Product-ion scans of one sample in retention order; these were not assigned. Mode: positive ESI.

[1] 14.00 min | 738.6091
[
132.1016; 149
154.1588; 21
184.0730; 27
199.1803; 355
200.1642; 143
227.1752; 211
245.1856; 927
313.2481; 21
314.2072; 24
336.2888; 65
399.2963; 26
403.3669; 38
421.3784; 651
427.2909; 58
449.3730; 999
466.3994; 139
467.3839; 156
534.4620; 161
552.4722; 21
562.4565; 23
580.4683; 46
665.5574; 33
]

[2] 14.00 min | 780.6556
[
181.0831; 84
184.0731; 607
199.1792; 155
227.1744; 165
245.1852; 541
322.2488; 105
334.8791; 86
351.2561; 999
352.2593; 623
369.2662; 89
370.2728; 116
417.0343; 100
421.3793; 242
449.3758; 619
461.8488; 99
514.2267; 91
534.4451; 126
589.2394; 98
628.2278; 106
666.5730; 92
692.2213; 100
762.6216; 682
]

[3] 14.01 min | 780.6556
[
245.0840; 32
351.2377; 83
352.2926; 45
409.3738; 94
580.5450; 29
692.9986; 112
693.6143; 999
720.7181; 24
722.0076; 43
722.7010; 62
736.7116; 23
744.6587; 81
748.6407; 27
752.4910; 21
762.6412; 898
763.6859; 77
]

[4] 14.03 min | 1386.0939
[
358.3472; 34
449.3727; 74
552.5356; 39
562.4085; 31
580.4702; 82
693.5905; 999
694.8710; 23
708.5248; 28
814.6552; 28
925.7279; 22
933.6475; 26
967.2762; 30
1159.9852; 42
1272.9659; 26
1299.7550; 28
1318.3077; 29
1327.9764; 22
1342.0215; 45
1349.9259; 65
1354.0367; 53
1368.0016; 304
1368.9395; 66
]

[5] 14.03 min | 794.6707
[
318.3564; 25
693.6338; 178
726.6148; 20
730.7820; 21
734.7168; 38
736.6871; 32
748.7570; 184
750.6499; 26
758.6830; 107
759.6462; 24
762.7056; 40
776.6884; 999
777.7304; 85
]

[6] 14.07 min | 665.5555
[
105.0693; 42
131.0851; 25
145.1009; 21
154.1587; 204
155.1175; 24
199.1794; 25
200.1640; 454
267.2425; 97
292.2997; 32
313.2480; 94
353.3151; 39
355.2985; 28
384.3253; 233
393.3837; 26
421.3780; 999
435.3941; 31
449.3729; 36
466.3991; 90
]

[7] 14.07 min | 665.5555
[
200.0990; 104
295.1301; 25
313.3260; 47
384.3500; 118
401.3582; 216
449.4048; 70
463.4802; 36
466.4258; 999
467.2191; 25
534.4927; 351
552.4895; 131
580.5568; 83
597.4313; 37
607.5976; 29
609.4178; 126
619.6096; 23
629.5868; 67
633.6003; 24
637.3477; 28
646.6483; 34
647.5584; 549
648.5195; 102
]

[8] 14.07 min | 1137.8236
[
709.4965; 45
716.7203; 57
717.3668; 321
718.3774; 394
899.7136; 148
1069.9293; 44
1080.0171; 67
1093.9642; 48
1101.7651; 61
1105.6105; 91
1106.6047; 43
1119.8395; 999
1120.6924; 56
]

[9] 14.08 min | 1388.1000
[
449.2987; 131
553.7096; 84
580.5515; 70
581.7833; 109
692.8650; 67
693.6768; 366
694.6772; 551
695.6217; 385
875.6648; 70
1131.6763; 66
1290.2556; 72
1312.0525; 93
1320.9470; 72
1343.9719; 78
1344.7996; 77
1351.9026; 131
1356.0441; 161
1367.2549; 90
1368.0603; 74
1369.9296; 999
1370.8383; 278
1371.9683; 147
]

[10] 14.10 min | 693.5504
[
227.0951; 22
245.1326; 129
358.2556; 86
449.3606; 81
467.3831; 24
552.5014; 21
562.5164; 139
580.4803; 999
665.6331; 37
675.5732; 31
]

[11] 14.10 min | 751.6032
[
170.9949; 26
245.0815; 52
423.4929; 21
474.4526; 24
562.5460; 36
589.5118; 32
688.5911; 24
693.5458; 999
694.8489; 28
695.9221; 24
697.5002; 22
705.3665; 21
706.7057; 80
707.6968; 30
715.6192; 76
716.5892; 25
718.7302; 33
719.7308; 27
723.5392; 29
732.8948; 134
733.6331; 484
734.7339; 71
]

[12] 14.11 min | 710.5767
[
516.5981; 77
530.6106; 26
578.7198; 29
596.6684; 24
665.6978; 50
666.7452; 24
674.6450; 62
675.5663; 28
678.4229; 21
692.6296; 999
693.6580; 220
]

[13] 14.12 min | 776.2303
[
184.0730; 999
185.0764; 57
313.1546; 23
500.3935; 51
512.3600; 49
733.6430; 26
739.6041; 25
757.6218; 42
]

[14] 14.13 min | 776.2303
[
184.0347; 100
281.0316; 133
297.0390; 60
341.1197; 43
355.0768; 125
371.1757; 293
389.0592; 39
429.0834; 209
445.0817; 234
500.5820; 40
503.1267; 396
512.2877; 53
519.1844; 105
717.5994; 73
718.5893; 45
731.7430; 80
733.7165; 54
739.6901; 161
741.0319; 764
757.6856; 978
758.6441; 999
759.4498; 59
]

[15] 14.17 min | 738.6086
[
132.1015; 123
184.0729; 25
199.1801; 293
200.1640; 113
227.1750; 240
231.1700; 49
245.1854; 999
336.2890; 47
399.2941; 23
403.3674; 34
421.3782; 411
427.2904; 55
449.3727; 807
463.3882; 47
466.3992; 120
467.3832; 137
534.4611; 80
562.4579; 36
580.4694; 36
665.5587; 38
]

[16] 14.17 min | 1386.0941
[
358.2946; 64
449.3498; 110
580.5844; 105
675.4286; 56
693.6573; 999
694.9400; 39
948.8632; 34
1023.6245; 56
1039.8336; 40
1090.0062; 31
1246.7499; 33
1269.3174; 53
1274.0557; 66
1314.0029; 41
1317.7164; 57
1320.8020; 35
1331.9984; 33
1342.1062; 75
1350.0233; 123
1354.2373; 61
1368.0941; 328
1369.1290; 76
]

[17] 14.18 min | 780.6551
[
245.1319; 53
358.2264; 26
409.4354; 29
580.6393; 21
639.5609; 43
693.5391; 999
720.5320; 21
722.6232; 64
726.6743; 21
736.7053; 20
744.6600; 74
745.7413; 22
748.6520; 36
762.6628; 770
763.6109; 58
780.6537; 387
]

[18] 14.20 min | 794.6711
[
102.1273; 999
132.1016; 23
150.0771; 20
177.0543; 20
184.0729; 108
318.2980; 22
]

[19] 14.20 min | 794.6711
[
692.5270; 22
693.6121; 157
704.5043; 22
718.6934; 30
731.8431; 23
734.6302; 71
736.6747; 56
748.6879; 75
750.6627; 28
758.6385; 98
759.7131; 40
762.7255; 26
776.6061; 999
777.5290; 120
]

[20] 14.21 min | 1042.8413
[
629.5714; 39
638.8057; 38
666.6935; 33
702.4734; 38
713.9595; 35
764.5546; 83
765.4313; 62
836.6541; 36
877.6062; 55
896.7383; 40
906.5228; 45
912.4944; 58
948.7923; 34
966.8911; 40
998.8941; 46
1006.6105; 163
1007.5899; 37
1010.8317; 128
1014.7787; 40
1024.7719; 999
1025.8013; 332
1034.0822; 73
]

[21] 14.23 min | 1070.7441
[
592.3793; 42
625.3989; 46
643.4183; 345
657.4445; 77
661.4239; 999
675.4366; 212
679.4850; 33
905.7236; 49
1052.7776; 353
1053.8645; 29
]

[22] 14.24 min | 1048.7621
[
132.1014; 277
173.1278; 225
201.1223; 357
231.1696; 176
296.1958; 347
310.2115; 194
314.2072; 340
394.3660; 384
397.2427; 368
422.3646; 221
427.2888; 198
478.2987; 279
491.3828; 841
496.3116; 369
509.3897; 207
558.4586; 200
576.4727; 674
591.3846; 542
604.4662; 402
609.3943; 999
800.5887; 185
1030.7440; 257
]

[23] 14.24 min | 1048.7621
[
558.3939; 69
591.4690; 43
609.5120; 323
627.4310; 999
645.3956; 34
899.7734; 21
917.8173; 53
935.6422; 23
990.5574; 40
1012.8327; 28
1020.8873; 26
1030.7848; 460
1031.7368; 36
]

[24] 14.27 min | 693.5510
[
227.1479; 22
245.1571; 130
358.2611; 87
449.4005; 79
467.4604; 23
562.4753; 146
580.4648; 999
594.5905; 21
665.6301; 31
675.6174; 51
]

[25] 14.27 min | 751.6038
[
291.2492; 27
437.3170; 26
474.4843; 34
487.3425; 22
514.4093; 40
562.4354; 21
669.8748; 21
674.8665; 27
683.4958; 56
691.7955; 53
693.4835; 566
705.5582; 37
706.6074; 90
707.6044; 42
714.6356; 24
715.5654; 157
716.8140; 24
719.6534; 44
723.5592; 50
732.7886; 180
733.6213; 999
734.4842; 102
]

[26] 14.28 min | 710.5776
[
516.5021; 38
598.6105; 21
674.6282; 100
675.6354; 26
691.9587; 65
692.6474; 999
693.5746; 103
]

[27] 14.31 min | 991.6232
[
283.0784; 92
311.1259; 174
424.1846; 213
479.4052; 160
495.3168; 79
497.4109; 90
507.2896; 74
512.7110; 70
513.3374; 999
642.4836; 317
660.5280; 220
789.5270; 366
807.5256; 325
844.6053; 41
902.6708; 282
920.0185; 131
920.6779; 820
946.6830; 45
963.6979; 664
972.7759; 124
973.7354; 654
974.6251; 40
]

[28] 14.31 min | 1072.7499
[
201.1244; 59
215.1399; 43
296.1971; 73
349.0705; 62
382.3687; 49
383.3712; 54
479.3844; 89
480.3866; 141
481.3907; 59
513.2866; 58
564.4679; 63
565.4733; 115
566.4736; 74
593.4683; 59
594.4797; 60
626.3759; 84
627.3853; 56
643.3804; 44
644.3840; 137
645.3885; 97
1054.7317; 55
1072.7351; 999
]

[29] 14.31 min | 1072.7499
[
593.3702; 59
594.4686; 52
625.3526; 31
626.5042; 39
627.4780; 49
643.4003; 208
644.4290; 460
645.4371; 342
648.5026; 31
661.4104; 455
662.4081; 999
663.4174; 921
675.3453; 28
676.4638; 63
677.4248; 58
907.6578; 38
1004.7553; 31
1028.5332; 39
1036.6992; 45
1040.6427; 30
1054.7385; 878
1055.7786; 35
]

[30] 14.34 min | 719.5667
[
227.1046; 30
245.1226; 148
358.2292; 96
475.4226; 102
493.3940; 28
578.5389; 25
588.5376; 154
605.8915; 94
606.5151; 999
691.5156; 39
701.6767; 86
]

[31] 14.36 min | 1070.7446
[
120.0797; 70
187.1438; 70
201.1232; 64
215.1395; 62
279.1714; 63
296.1957; 153
330.1807; 68
382.3669; 103
383.2260; 71
410.3620; 107
447.2601; 77
479.3842; 337
497.3961; 67
512.2891; 70
526.3010; 69
530.2982; 92
564.4719; 290
592.4659; 109
615.3886; 63
625.3687; 223
643.3787; 355
1070.7373; 999
]

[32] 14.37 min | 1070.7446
[
479.3606; 20
592.4180; 84
625.4160; 23
629.4709; 24
643.3496; 455
647.5090; 56
661.3710; 999
675.4113; 38
679.4197; 28
887.6684; 27
905.7932; 52
1034.7640; 29
1052.7119; 298
1053.8068; 32
]

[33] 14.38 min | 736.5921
[
116.0703; 116
135.1166; 26
166.0715; 26
184.0730; 59
265.2513; 31
380.3153; 852
381.3192; 179
439.3891; 248
440.3930; 54
474.3766; 62
475.3809; 23
498.3771; 65
560.5386; 39
608.3923; 21
634.4094; 79
663.4420; 37
664.4570; 22
689.4701; 56
690.4711; 999
717.5429; 51
718.5384; 87
718.6386; 33
]

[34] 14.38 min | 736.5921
[
380.2729; 214
381.3589; 84
439.4747; 70
440.4713; 29
474.4310; 40
498.4250; 34
560.6385; 31
668.4120; 31
676.7291; 42
677.6122; 29
678.5917; 45
679.6184; 29
680.4893; 48
689.5634; 128
690.5431; 430
691.4944; 44
700.6463; 100
701.6659; 37
704.6804; 30
717.5890; 336
718.6197; 999
719.6620; 158
]

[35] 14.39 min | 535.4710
[
219.1819; 41
237.1265; 99
263.2664; 34
279.2411; 25
285.1896; 37
293.2336; 28
299.1947; 322
341.2814; 86
343.1222; 102
399.1842; 118
409.2002; 40
411.2535; 107
449.2970; 25
461.4245; 32
465.2929; 55
467.2591; 999
479.2099; 53
489.5073; 27
499.5609; 69
516.7953; 60
517.4238; 555
518.4890; 44
]

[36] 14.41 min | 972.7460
[
101.0592; 6
129.0543; 5
972.7468; 999
]

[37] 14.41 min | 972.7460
[
936.7301; 168
954.0882; 230
954.9385; 999
955.9022; 181
]

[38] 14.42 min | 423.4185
[
227.1459; 24
241.2455; 28
255.2842; 24
269.2264; 45
283.2316; 40
297.3518; 35
311.3524; 44
325.3243; 38
339.3342; 46
353.3085; 34
367.2411; 40
387.4137; 168
391.3341; 209
395.3672; 22
405.4021; 999
406.4106; 66
409.2924; 31
]

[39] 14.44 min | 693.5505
[
227.1291; 28
231.1589; 26
245.1568; 155
344.2787; 25
358.2922; 132
449.3804; 99
463.4196; 23
467.3582; 23
562.5384; 197
580.5021; 999
665.5801; 27
674.7614; 28
675.6560; 108
]

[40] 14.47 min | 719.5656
[
227.1140; 24
245.1204; 135
358.2302; 88
475.3944; 106
493.3674; 27
578.4709; 23
588.5539; 141
605.1674; 21
606.4611; 999
691.5698; 44
700.7807; 42
701.5886; 174
]

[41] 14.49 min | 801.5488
[
104.1056; 22
133.1012; 21
184.0728; 999
185.0766; 111
457.3684; 22
474.3771; 38
475.3803; 47
544.4172; 26
545.4234; 45
562.4316; 83
563.4343; 158
783.6566; 102
]

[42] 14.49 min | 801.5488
[
183.9825; 39
219.0601; 275
456.3589; 20
457.4177; 24
475.4995; 20
544.4485; 24
545.5173; 21
562.5347; 107
563.5091; 93
725.6765; 22
733.5192; 24
741.5945; 25
743.5526; 38
745.3566; 27
755.6880; 25
757.6829; 24
765.5624; 112
766.4571; 23
769.5421; 44
783.5767; 999
784.5627; 123
]

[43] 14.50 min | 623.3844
[
399.1348; 95
455.1976; 642
511.2598; 999
567.3224; 222
]

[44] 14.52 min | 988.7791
[
698.6715; 999
699.6775; 431
970.0427; 46
970.9285; 150
]

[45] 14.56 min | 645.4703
[
144.9630; 137
176.9751; 999
251.0562; 69
378.2579; 24
379.2787; 20
381.3928; 113
451.4288; 29
469.4706; 22
521.2881; 22
571.4612; 42
577.4965; 33
587.5026; 30
589.3373; 37
603.5821; 35
609.5691; 93
617.5453; 24
626.5872; 192
627.5479; 802
628.4411; 39
]

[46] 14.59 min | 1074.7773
[
622.6625; 119
654.6719; 999
718.6551; 29
732.7670; 26
750.6978; 100
754.6819; 22
768.7009; 39
770.8384; 28
786.6926; 101
928.8637; 35
942.8385; 227
970.8348; 23
984.9083; 27
1038.8717; 116
1042.8546; 59
1056.8689; 139
]

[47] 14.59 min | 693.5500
[
95.0852; 48
109.1009; 38
115.0862; 28
132.1014; 71
135.1168; 30
155.1176; 35
185.1642; 30
199.1805; 196
227.1752; 94
245.1855; 225
264.2668; 38
265.2541; 32
282.2780; 40
336.2900; 45
353.3402; 32
421.3783; 999
435.3937; 200
449.3729; 452
463.3885; 81
563.5074; 27
674.5654; 34
675.5748; 68
]

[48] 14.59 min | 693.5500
[
227.1364; 34
231.1270; 27
245.1380; 175
358.2263; 144
421.2921; 21
449.3622; 116
467.4372; 26
562.4559; 200
580.4590; 999
594.4925; 57
637.3578; 20
657.5579; 48
665.5876; 36
674.6402; 101
675.5923; 412
676.5569; 33
]

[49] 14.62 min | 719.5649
[
227.1430; 35
245.1648; 152
358.2936; 123
475.4208; 129
493.4953; 24
578.5568; 23
588.5356; 193
606.4953; 999
607.3146; 24
683.6382; 38
691.6588; 28
700.6548; 79
701.6143; 319
702.6127; 22
]

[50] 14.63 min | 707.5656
[
227.0936; 27
245.1295; 115
358.2201; 78
463.3900; 79
481.3220; 28
566.5720; 23
576.4465; 143
594.4528; 999
671.6249; 26
679.6099; 45
688.7393; 71
689.6003; 192
]

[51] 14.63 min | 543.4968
[
487.3010; 54
497.5517; 27
507.4986; 917
515.5302; 21
525.4301; 999
526.4582; 45
543.4991; 212
]

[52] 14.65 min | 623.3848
[
312.3251; 80
399.1356; 34
455.1975; 379
511.2596; 999
567.3225; 365
605.4857; 33
]

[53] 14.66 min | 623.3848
[
312.3043; 393
511.2620; 145
565.4697; 21
567.3443; 999
604.6005; 23
605.5466; 149
]

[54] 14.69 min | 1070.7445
[
592.4194; 50
625.4008; 33
643.4395; 404
647.4587; 25
661.4174; 999
679.4327; 30
887.6927; 31
905.7161; 52
1052.7499; 283
1053.7026; 22
]

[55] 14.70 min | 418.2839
[
151.1358; 61
152.0543; 51
271.1829; 77
285.2085; 108
333.3212; 52
347.3853; 64
361.3367; 62
362.2839; 84
372.3699; 75
375.3541; 152
376.4062; 90
377.3986; 49
381.3682; 88
382.4033; 84
389.3481; 102
390.3241; 121
399.3905; 766
400.3634; 999
401.3055; 639
402.2773; 291
403.3613; 54
409.0417; 66
]

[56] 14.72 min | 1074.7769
[
93.0694; 33
95.0850; 23
97.0642; 168
105.0694; 31
107.0851; 32
111.0436; 161
121.0647; 22
121.1010; 24
133.0646; 31
135.1164; 34
143.0699; 210
151.0750; 67
183.1014; 24
193.0852; 30
554.4924; 52
604.5437; 23
622.5543; 765
654.5800; 999
678.5807; 25
786.6226; 28
942.7384; 27
]

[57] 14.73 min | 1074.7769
[
622.6461; 116
654.6342; 999
718.7237; 24
732.7100; 25
750.7078; 106
768.6906; 46
770.7303; 21
786.7540; 97
928.7751; 34
942.8293; 215
984.8480; 33
1038.8264; 104
1042.8226; 56
1056.8354; 154
]

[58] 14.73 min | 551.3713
[
261.1882; 29
279.2356; 28
291.0243; 48
347.1674; 251
359.2358; 28
411.3525; 35
415.4397; 53
425.2933; 462
427.2858; 85
463.4586; 41
465.3877; 50
479.3565; 48
481.3727; 35
482.5774; 89
483.3787; 980
495.3354; 770
505.5013; 38
515.4886; 63
523.5071; 29
532.5272; 312
533.4674; 999
534.3272; 54
]

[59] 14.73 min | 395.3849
[
95.1204; 65
109.1132; 63
111.1122; 47
133.0429; 51
145.0570; 67
149.1539; 48
159.0806; 100
173.0908; 67
199.0578; 48
227.1020; 70
241.1364; 108
247.2449; 63
255.1588; 145
269.2150; 87
283.1831; 73
297.3312; 122
311.2238; 207
313.2697; 46
325.2047; 68
339.1456; 74
359.3770; 362
377.3506; 999
]

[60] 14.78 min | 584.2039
[
237.0787; 999
238.0794; 301
239.0755; 529
311.0978; 53
312.0984; 24
313.0946; 56
]

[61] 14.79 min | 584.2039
[
237.0239; 155
238.0351; 57
239.0531; 106
313.1316; 22
373.0849; 38
533.4935; 24
535.0923; 999
565.4753; 53
566.5153; 63
]

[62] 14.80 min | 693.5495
[
213.1418; 20
231.1566; 132
344.2895; 107
463.4652; 120
481.4009; 34
562.4851; 143
576.5339; 73
580.4904; 999
581.2784; 37
593.5620; 34
594.5537; 490
619.5649; 39
637.4376; 39
647.6008; 29
651.6691; 26
657.6018; 45
665.6227; 56
674.7700; 136
675.6331; 429
676.5840; 27
]

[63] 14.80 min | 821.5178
[
176.9653; 453
311.0378; 224
349.0806; 43
353.0814; 121
543.1772; 57
627.5052; 59
645.4946; 667
687.5381; 74
697.5613; 101
705.6908; 39
747.6353; 83
753.6204; 31
761.5834; 114
763.6771; 109
765.5698; 45
775.7035; 45
785.6010; 143
789.7340; 53
793.7634; 42
803.0351; 174
803.6976; 999
804.6933; 60
]

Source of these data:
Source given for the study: soil microbial community
Mass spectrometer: LTQ Orbitrap Velos Pro
Study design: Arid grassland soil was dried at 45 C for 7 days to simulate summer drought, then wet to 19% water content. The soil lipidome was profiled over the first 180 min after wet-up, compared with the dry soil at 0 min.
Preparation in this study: Soil extracted with MPLEx (chloroform/methanol/water); lipid layer analysed by reversed-phase LC-MS/MS (CSH C18, 34 min gradient) on an LTQ Orbitrap Velos Pro, positive mode, HCD and CID.
Time: 0 min after wet-up
Method: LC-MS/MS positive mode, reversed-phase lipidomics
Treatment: dry soil, no rewetting
Material: arid grassland soil
Data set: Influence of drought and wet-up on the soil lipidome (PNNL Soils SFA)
